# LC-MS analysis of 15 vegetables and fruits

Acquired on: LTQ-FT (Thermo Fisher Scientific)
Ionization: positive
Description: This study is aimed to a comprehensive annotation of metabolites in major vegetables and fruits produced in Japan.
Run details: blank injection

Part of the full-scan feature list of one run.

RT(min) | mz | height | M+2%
73.45 | 255.571 | 1.4e4 | -
73.45 | 253.056 | 1.3e4 | -
73.45 | 250.642 | 1.2e4 | -
73.47 | 505.164 | 1.0e6 | 4
73.47 | 254.088 | 6.0e5 | 2
73.47 | 253.082 | 4.2e5 | 28
73.47 | 750.201 | 1.8e5 | -
73.47 | 612.644 | 1.7e5 | -
73.47 | 253.089 | 1.6e5 | 46
73.47 | 747.086 | 1.6e5 | -
73.47 | 843.093 | 1.5e5 | -
73.47 | 650.678 | 1.4e5 | -
73.47 | 748.641 | 1.3e5 | -
73.47 | 615.789 | 8.0e4 | -
73.47 | 839.162 | 7.8e4 | -
73.47 | 1124.108 | 7.6e4 | -
73.47 | 1120.607 | 7.2e4 | -
73.47 | 751.768 | 6.9e4 | -
73.47 | 562.950 | 6.4e4 | -
73.47 | 1127.630 | 5.2e4 | -
73.47 | 561.194 | 4.9e4 | -
73.47 | 562.071 | 4.9e4 | -
73.47 | 745.539 | 4.7e4 | -
73.47 | 611.603 | 4.4e4 | -
73.47 | 750.983 | 4.3e4 | -
73.47 | 517.716 | 3.1e4 | -
73.47 | 674.902 | 3.1e4 | -
73.47 | 519.210 | 2.9e4 | -
73.47 | 516.972 | 2.6e4 | -
73.47 | 842.108 | 2.5e4 | -
73.47 | 963.529 | 2.5e4 | -
73.47 | 669.462 | 2.3e4 | -
73.47 | 1118.866 | 2.2e4 | -
73.47 | 676.382 | 2.0e4 | -
73.47 | 327.687 | 1.9e4 | -
73.51 | 677.018 | 2.6e5 | -
73.51 | 675.747 | 2.3e5 | -
73.51 | 673.219 | 2.2e5 | -
73.51 | 614.737 | 2.1e5 | -
73.51 | 671.962 | 1.3e5 | -
73.51 | 964.821 | 1.3e5 | -
73.51 | 674.481 | 1.2e5 | -
73.51 | 962.241 | 1.1e5 | -
73.51 | 967.414 | 8.9e4 | -
73.51 | 526.078 | 8.2e4 | -
73.51 | 847.062 | 8.1e4 | -
73.51 | 959.675 | 8.1e4 | -
73.51 | 581.452 | 8.0e4 | -
73.51 | 649.856 | 7.8e4 | -
73.51 | 505.154 | 7.5e4 | -
73.51 | 552.381 | 7.1e4 | -
73.51 | 524.137 | 7.0e4 | -
73.51 | 690.470 | 6.3e4 | -
73.51 | 670.710 | 5.4e4 | -
73.51 | 560.320 | 4.9e4 | -
73.51 | 649.870 | 4.8e4 | -
73.51 | 563.832 | 4.7e4 | -
73.51 | 841.123 | 4.7e4 | -
73.51 | 480.342 | 4.6e4 | -
73.51 | 380.953 | 4.0e4 | -
73.51 | 966.116 | 4.0e4 | -
73.51 | 1343.875 | 3.9e4 | -
73.51 | 1353.987 | 3.8e4 | -
73.51 | 789.105 | 3.7e4 | -
73.51 | 752.554 | 3.7e4 | -
73.51 | 1348.911 | 3.2e4 | -
73.51 | 920.619 | 3.1e4 | -
73.51 | 650.087 | 3.0e4 | -
73.51 | 743.998 | 2.6e4 | -
73.51 | 450.503 | 2.2e4 | -
73.51 | 675.535 | 2.1e4 | -
73.51 | 612.297 | 2.0e4 | -
73.51 | 356.377 | 2.0e4 | -
73.51 | 837.209 | 1.9e4 | -
73.51 | 220.025 | 1.9e4 | -
73.51 | 250.653 | 1.6e4 | -
73.51 | 253.098 | 1.5e4 | -
73.51 | 253.096 | 1.4e4 | -
73.51 | 253.114 | 1.2e4 | -
73.51 | 253.072 | 1.0e4 | -
73.54 | 253.085 | 1.1e7 | 1
73.54 | 526.057 | 9.5e4 | -
73.54 | 552.364 | 8.3e4 | -
73.54 | 690.444 | 8.1e4 | -
73.54 | 480.315 | 6.9e4 | -
73.54 | 502.148 | 5.0e4 | -
73.54 | 409.163 | 4.7e4 | -
73.54 | 749.420 | 4.4e4 | -
73.54 | 441.893 | 4.3e4 | -
73.54 | 849.770 | 4.1e4 | -
73.54 | 920.581 | 3.8e4 | -
73.54 | 380.945 | 3.5e4 | -
73.54 | 609.532 | 3.1e4 | -
73.54 | 957.124 | 2.6e4 | -
73.54 | 254.083 | 2.6e4 | -
73.54 | 847.138 | 2.5e4 | -
73.54 | 605.088 | 2.2e4 | -
73.54 | 561.632 | 1.8e4 | -
73.58 | 650.177 | 1.7e5 | -
73.58 | 480.334 | 6.1e4 | -
73.58 | 776.216 | 6.0e4 | -
73.58 | 845.073 | 4.1e4 | -
73.58 | 960.957 | 3.5e4 | -
73.58 | 675.557 | 2.5e4 | -
73.58 | 678.294 | 2.0e4 | -
73.58 | 746.312 | 1.9e4 | -
73.58 | 253.095 | 1.9e4 | -
73.58 | 253.093 | 1.6e4 | -
73.61 | 581.431 | 9.0e4 | -
73.61 | 552.355 | 7.9e4 | -
73.61 | 844.082 | 2.4e4 | -
73.61 | 673.850 | 2.3e4 | -
73.61 | 254.321 | 1.4e4 | -
73.61 | 253.074 | 1.2e4 | -
73.64 | 581.420 | 6.1e4 | -
73.64 | 613.719 | 5.5e4 | -
73.64 | 690.432 | 5.5e4 | -
73.64 | 526.048 | 5.4e4 | -
73.64 | 649.819 | 5.4e4 | -
73.64 | 502.138 | 3.0e4 | -
73.64 | 441.881 | 2.2e4 | -
73.64 | 380.928 | 1.3e4 | -
73.64 | 614.912 | 1.2e4 | -
73.71 | 613.747 | 4.5e4 | -
73.71 | 613.758 | 2.0e4 | -
73.71 | 441.900 | 2.0e4 | -
73.71 | 848.142 | 1.8e4 | -
73.71 | 327.271 | 1.7e4 | -
73.71 | 343.265 | 9.0e3 | -
73.74 | 526.070 | 3.7e4 | -
73.74 | 341.250 | 1.3e4 | -
73.77 | 552.359 | 1.5e4 | -
73.81 | 502.154 | 8.4e3 | -
73.84 | 690.440 | 1.9e4 | -
73.84 | 324.207 | 1.1e4 | -
73.86 | 277.180 | 5.2e4 | -
73.86 | 277.178 | 1.7e4 | -
73.86 | 262.144 | 1.6e4 | -
73.86 | 581.412 | 1.3e4 | -
73.86 | 649.810 | 1.2e4 | -
73.86 | 552.342 | 9.9e3 | -
73.86 | 278.182 | 9.4e3 | -
73.89 | 341.250 | 1.3e4 | -
74.03 | 327.271 | 1.4e4 | -
74.07 | 690.448 | 8.7e3 | -
74.14 | 341.250 | 1.7e4 | -
74.14 | 324.207 | 9.4e3 | -
74.50 | 343.266 | 1.7e4 | -
74.50 | 391.284 | 8.6e3 | -
74.53 | 327.271 | 1.6e4 | -
74.61 | 324.207 | 1.0e4 | -
74.71 | 324.207 | 1.1e4 | -
74.82 | 253.086 | 1.1e5 | -
74.89 | 391.284 | 8.4e3 | -
75.08 | 253.086 | 8.4e4 | -
75.33 | 341.250 | 2.0e4 | -
75.37 | 324.207 | 9.1e3 | -
75.48 | 343.266 | 1.8e4 | -
75.66 | 343.266 | 2.0e4 | -
75.74 | 359.261 | 8.5e3 | -
75.81 | 391.284 | 9.2e3 | -
76.10 | 324.207 | 9.1e3 | -
76.54 | 327.271 | 2.3e4 | -
76.62 | 324.207 | 9.9e3 | -
76.73 | 343.266 | 2.0e4 | -
76.73 | 359.261 | 9.5e3 | -
76.73 | 376.288 | 8.5e3 | -
76.91 | 581.447 | 8.3e3 | -
76.98 | 324.207 | 9.3e3 | -
77.13 | 359.261 | 9.7e3 | -
77.21 | 381.243 | 1.0e4 | -
77.39 | 341.250 | 2.4e4 | -
77.43 | 376.288 | 9.4e3 | -
77.69 | 324.207 | 9.5e3 | -
77.87 | 359.261 | 9.7e3 | -
77.90 | 327.271 | 2.3e4 | -
77.98 | 636.359 | 9.7e3 | -
78.20 | 341.250 | 2.7e4 | -
78.42 | 324.207 | 9.2e3 | -
78.68 | 381.243 | 9.7e3 | -
78.90 | 327.271 | 2.6e4 | -
78.94 | 376.288 | 1.0e4 | -
79.45 | 324.207 | 9.8e3 | -
79.56 | 381.243 | 1.0e4 | -
79.71 | 358.368 | 1.6e4 | -
79.82 | 359.261 | 1.2e4 | -
79.86 | 343.266 | 2.5e4 | -
79.86 | 581.431 | 8.5e3 | -
79.90 | 341.250 | 3.0e4 | -
79.93 | 253.086 | 2.6e4 | -
79.93 | 324.207 | 1.0e4 | -
80.01 | 343.266 | 3.0e4 | -
80.24 | 253.086 | 2.5e4 | -
80.24 | 376.288 | 1.3e4 | -
80.31 | 374.363 | 1.9e4 | -
80.49 | 253.086 | 2.3e4 | -
80.79 | 341.250 | 3.5e4 | -
80.97 | 324.207 | 9.3e3 | -
81.01 | 512.273 | 8.4e3 | -
81.24 | 359.261 | 1.3e4 | -
81.64 | 343.266 | 1.4e4 | -
81.68 | 253.086 | 2.0e4 | -
81.83 | 253.086 | 2.2e4 | -
82.09 | 253.086 | 1.8e4 | -
82.23 | 324.207 | 1.0e4 | -
82.31 | 253.086 | 2.1e4 | -
82.53 | 324.207 | 8.6e3 | -
82.67 | 253.086 | 1.9e4 | -
82.82 | 253.086 | 2.1e4 | -
83.16 | 324.207 | 9.4e3 | -
83.34 | 324.207 | 9.8e3 | -
83.60 | 342.254 | 8.6e3 | -
83.79 | 376.288 | 1.5e4 | -
83.90 | 341.250 | 4.6e4 | 3
83.90 | 324.207 | 8.9e3 | -
83.94 | 381.243 | 1.5e4 | -
84.31 | 526.062 | 8.3e3 | -
84.31 | 581.435 | 8.3e3 | -
84.34 | 253.086 | 2.0e4 | -
84.42 | 345.282 | 8.3e3 | -
84.45 | 324.207 | 8.8e3 | -
84.79 | 253.086 | 1.6e4 | -
85.01 | 345.282 | 9.2e3 | -
85.27 | 328.275 | 8.6e3 | -
86.06 | 324.207 | 8.9e3 | -
86.09 | 345.282 | 9.0e3 | -
86.47 | 328.275 | 9.1e3 | -
86.50 | 343.266 | 9.9e3 | -
86.54 | 253.086 | 1.5e4 | -
86.58 | 324.207 | 8.3e3 | -
86.80 | 324.207 | 8.3e3 | -
86.88 | 345.282 | 1.0e4 | -
86.95 | 341.251 | 2.6e4 | -
86.99 | 253.086 | 1.5e4 | -
87.30 | 526.038 | 8.3e3 | -
87.38 | 512.273 | 1.2e4 | -
87.49 | 345.282 | 9.2e3 | -
87.49 | 324.207 | 8.4e3 | -
87.53 | 253.086 | 1.6e4 | -
87.60 | 343.266 | 8.7e3 | -
87.79 | 328.275 | 9.6e3 | -
88.20 | 345.282 | 9.1e3 | -
88.31 | 328.275 | 1.0e4 | -
88.31 | 613.727 | 9.7e3 | -
88.47 | 253.086 | 1.6e4 | -
88.65 | 253.086 | 1.4e4 | -
88.65 | 581.411 | 8.4e3 | -
88.77 | 581.419 | 9.6e3 | -
88.77 | 552.350 | 8.7e3 | -
88.80 | 526.047 | 9.3e3 | -
88.80 | 512.273 | 8.5e3 | -
88.95 | 328.275 | 1.1e4 | -
88.99 | 297.242 | 8.3e3 | -
89.03 | 253.086 | 1.5e4 | -
89.07 | 343.266 | 8.8e3 | -
89.26 | 328.275 | 1.2e4 | -
89.37 | 526.042 | 8.6e3 | -
89.48 | 343.266 | 9.0e3 | -
89.67 | 282.279 | 1.8e4 | -
89.67 | 581.416 | 9.4e3 | -
89.79 | 300.290 | 1.3e4 | -
89.86 | 526.033 | 8.8e3 | -
89.86 | 644.592 | 8.5e3 | -
89.90 | 282.279 | 2.7e4 | -
89.94 | 328.275 | 1.1e4 | -
90.05 | 343.266 | 9.0e3 | -
90.31 | 282.279 | 1.5e4 | -
90.35 | 328.275 | 1.2e4 | -
90.35 | 581.394 | 8.4e3 | -
90.39 | 345.282 | 1.1e4 | -
90.58 | 300.290 | 9.2e3 | -
90.69 | 777.233 | 7.2e4 | -
90.88 | 779.230 | 2.0e4 | -
90.88 | 253.086 | 1.4e4 | -
91.06 | 345.282 | 1.0e4 | -
91.10 | 300.290 | 1.3e4 | -
91.22 | 613.700 | 9.2e3 | -
91.22 | 552.330 | 8.7e3 | -
91.25 | 282.279 | 4.2e4 | -
91.29 | 437.374 | 1.7e4 | -
91.36 | 526.031 | 9.1e3 | -
91.36 | 581.403 | 8.6e3 | -
91.40 | 776.233 | 1.2e5 | -
91.44 | 328.275 | 1.3e4 | -
91.51 | 345.282 | 1.1e4 | -
91.51 | 613.729 | 8.8e3 | -
91.51 | 338.342 | 8.4e3 | -
91.55 | 742.196 | 1.2e4 | -
91.66 | 338.342 | 9.0e3 | -
91.70 | 792.245 | 1.1e4 | -
91.70 | 581.416 | 9.1e3 | -
91.70 | 526.046 | 9.0e3 | -
91.70 | 649.821 | 8.5e3 | -
91.74 | 790.249 | 2.4e4 | -
91.78 | 282.278 | 1.1e4 | -
91.78 | 613.713 | 8.3e3 | -
91.82 | 741.196 | 2.2e4 | -
91.93 | 791.249 | 1.5e4 | -
91.93 | 345.282 | 9.6e3 | -
91.96 | 743.192 | 9.2e3 | -
92.04 | 328.275 | 1.3e4 | -
92.08 | 341.251 | 1.7e4 | -
92.08 | 343.266 | 1.1e4 | -
92.12 | 282.279 | 3.4e4 | -
92.15 | 300.290 | 1.7e4 | -
92.15 | 581.392 | 9.3e3 | -
92.15 | 526.024 | 8.5e3 | -
92.19 | 338.342 | 1.7e4 | -
92.19 | 345.282 | 1.1e4 | -
92.19 | 581.407 | 8.8e3 | -
92.19 | 613.707 | 8.6e3 | -
92.30 | 581.415 | 9.0e3 | -
92.45 | 581.433 | 8.6e3 | -
92.49 | 536.265 | 1.1e4 | -
92.49 | 522.249 | 9.1e3 | -
92.72 | 343.266 | 9.0e3 | -
92.79 | 328.275 | 1.3e4 | -
92.94 | 581.411 | 8.8e3 | -
92.94 | 339.345 | 8.3e3 | -
93.02 | 328.275 | 1.5e4 | -
93.05 | 581.424 | 9.1e3 | -
93.05 | 526.049 | 9.1e3 | -
93.05 | 613.722 | 8.9e3 | -
93.13 | 282.279 | 1.3e4 | -
93.20 | 339.345 | 1.0e4 | -
93.24 | 581.434 | 8.5e3 | -
93.61 | 327.268 | 1.5e4 | -
93.65 | 339.345 | 1.3e4 | -
93.65 | 581.416 | 9.1e3 | -
93.73 | 526.061 | 8.6e3 | -
93.73 | 581.435 | 8.4e3 | -
93.76 | 338.342 | 6.2e4 | -
93.88 | 328.275 | 1.5e4 | -
93.91 | 253.086 | 1.5e4 | -
93.95 | 339.345 | 1.4e4 | -
94.02 | 345.282 | 1.1e4 | -
94.18 | 328.274 | 1.3e4 | -
94.22 | 368.425 | 1.2e4 | -
94.29 | 526.079 | 8.7e3 | -
94.59 | 339.345 | 9.5e3 | -
94.66 | 581.423 | 8.8e3 | -
94.70 | 345.282 | 1.0e4 | -
94.73 | 328.275 | 1.6e4 | -
94.77 | 644.592 | 1.2e4 | -
94.81 | 341.251 | 1.3e4 | -
95.03 | 613.737 | 8.9e3 | -
95.03 | 526.061 | 8.8e3 | -
95.03 | 581.437 | 8.3e3 | -
95.36 | 345.282 | 9.5e3 | -
95.84 | 526.056 | 8.4e3 | -
95.84 | 581.429 | 8.4e3 | -
95.87 | 581.407 | 9.3e3 | -
95.91 | 526.038 | 9.0e3 | -
96.02 | 328.275 | 1.5e4 | -
96.06 | 613.689 | 1.3e4 | -
96.13 | 253.086 | 1.3e4 | -
96.13 | 581.409 | 9.8e3 | -
96.13 | 526.040 | 9.1e3 | -
96.13 | 613.709 | 8.3e3 | -
96.28 | 581.392 | 9.3e3 | -
96.35 | 338.342 | 1.2e4 | -
96.39 | 581.402 | 9.0e3 | -
96.39 | 613.699 | 8.6e3 | -
96.43 | 328.275 | 1.6e4 | -
96.46 | 345.282 | 1.0e4 | -
96.80 | 328.275 | 1.5e4 | -
96.87 | 338.342 | 1.0e4 | -
97.02 | 284.295 | 1.1e4 | -
97.13 | 345.282 | 9.3e3 | -
97.16 | 338.342 | 1.1e4 | -
97.16 | 526.048 | 8.9e3 | -
97.16 | 613.720 | 8.4e3 | -
97.24 | 644.592 | 1.4e4 | -
97.35 | 526.062 | 9.7e3 | -
97.35 | 613.734 | 8.7e3 | -
97.35 | 649.834 | 8.4e3 | -
97.46 | 328.275 | 1.6e4 | -
97.46 | 284.295 | 1.6e4 | -
97.50 | 581.445 | 1.0e4 | -
97.50 | 526.068 | 8.6e3 | -
97.57 | 345.282 | 1.0e4 | -
97.61 | 613.745 | 9.5e3 | -
97.61 | 526.073 | 9.4e3 | -
97.75 | 328.275 | 1.7e4 | -
97.75 | 253.086 | 1.4e4 | -
97.75 | 653.536 | 1.1e4 | -
97.75 | 345.282 | 9.3e3 | -
97.75 | 526.034 | 8.5e3 | -
97.87 | 327.271 | 1.0e5 | -
97.87 | 284.295 | 9.6e3 | -
97.94 | 581.408 | 9.8e3 | -
98.05 | 640.561 | 9.8e3 | -
98.09 | 581.420 | 9.1e3 | -
98.09 | 613.721 | 8.7e3 | -
98.09 | 526.048 | 8.6e3 | -
98.49 | 520.270 | 1.7e4 | -
98.53 | 489.227 | 1.6e4 | -
98.68 | 526.054 | 9.4e3 | -
98.68 | 581.426 | 9.2e3 | -
98.79 | 282.279 | 4.5e4 | -
